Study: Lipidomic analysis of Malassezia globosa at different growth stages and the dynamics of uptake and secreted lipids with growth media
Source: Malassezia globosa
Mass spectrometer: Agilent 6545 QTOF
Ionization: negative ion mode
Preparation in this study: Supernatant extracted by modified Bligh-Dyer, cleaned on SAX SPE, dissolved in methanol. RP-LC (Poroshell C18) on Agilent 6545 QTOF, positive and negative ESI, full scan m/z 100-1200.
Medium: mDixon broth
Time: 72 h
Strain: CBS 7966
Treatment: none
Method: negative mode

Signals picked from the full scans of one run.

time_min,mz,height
13.92,118.996,9.7e2
13.93,217.035,9.5e2
13.93,501.324,9.1e2
13.94,159.022,8.9e2
13.95,105.017,1.8e3
13.96,128.999,1.5e3
13.96,107.025,9.7e2
13.96,218.052,9.1e2
13.97,983.992,1.1e3
13.98,123.902,1.7e3
13.99,219.049,1.4e3
14.01,262.038,8.7e2
14.02,201.055,8.9e2
14.03,235.023,1.4e3
14.03,186.957,9.8e2
14.04,159.021,1.1e3
14.04,277.015,1.0e3
14.05,168.836,1.2e3
14.05,142.925,1.1e3
14.06,517.321,1.2e3
14.06,109.041,1.0e3
14.07,173.010,1.2e3
14.08,149.004,1.4e3
14.09,245.029,1.0e3
14.09,207.010,1.4e3
14.09,104.001,1.3e3
14.10,192.014,9.7e2
14.10,134.894,9.2e2
14.11,136.862,9.1e2
14.11,163.004,8.8e2
14.12,220.027,1.3e3
14.13,743.140,1.3e3
14.15,559.475,1.7e3
14.16,231.013,1.1e3
14.16,177.018,1.0e3
14.19,246.026,1.5e3
14.19,128.999,1.4e3
14.20,139.007,1.3e3
14.20,161.004,1.2e3
14.20,221.008,8.8e2
14.20,112.007,1.3e3
14.20,608.463,1.2e3
14.23,502.322,9.0e2
14.24,1025.165,9.7e2
14.26,163.003,1.2e3
14.26,231.011,1.0e3
14.28,177.002,1.3e3
14.28,218.053,9.5e2
14.29,189.022,8.9e2
14.29,501.316,8.9e2
14.30,233.029,8.8e2
14.31,245.029,1.0e3
14.31,462.313,1.2e3
14.31,185.011,9.2e2
14.33,221.022,9.7e2
14.34,160.009,1.8e3
14.35,429.285,1.1e3
14.36,657.548,1.3e3
14.37,473.312,1.1e3
14.37,219.049,1.7e3
14.38,461.328,1.0e3
14.39,218.928,1.7e3
14.39,416.326,9.7e2
14.39,969.007,9.3e2
14.39,557.371,9.0e2
14.40,125.900,1.1e3
14.40,201.055,1.1e3
14.41,529.323,1.2e3
14.41,805.986,9.5e2
14.42,182.988,1.7e3
14.42,193.012,1.1e3
14.44,417.323,1.7e3
14.44,109.041,1.1e3
14.44,218.052,1.1e3
14.45,246.065,1.1e3
14.45,129.003,1.0e3
14.45,220.012,9.1e2
14.45,415.322,9.1e2
14.46,429.303,1.0e3
14.46,161.010,9.5e2
14.47,559.474,9.5e2
14.49,221.024,9.3e2
14.49,503.322,9.2e2
14.51,116.025,1.3e3
14.51,443.351,9.2e2
14.52,1107.258,2.0e3
14.52,1110.256,1.3e3
14.53,1053.247,1.3e3
14.53,1106.260,1.2e3
14.53,1011.257,1.1e3
14.53,529.319,1.0e3
14.54,240.060,1.5e3
14.54,1009.257,1.4e3
14.54,1099.270,9.7e2
14.55,313.080,2.0e3
14.55,1010.260,1.6e3
14.55,1211.269,1.2e3
14.55,730.622,1.0e3
14.55,1125.263,1.9e3
14.55,170.833,1.6e3
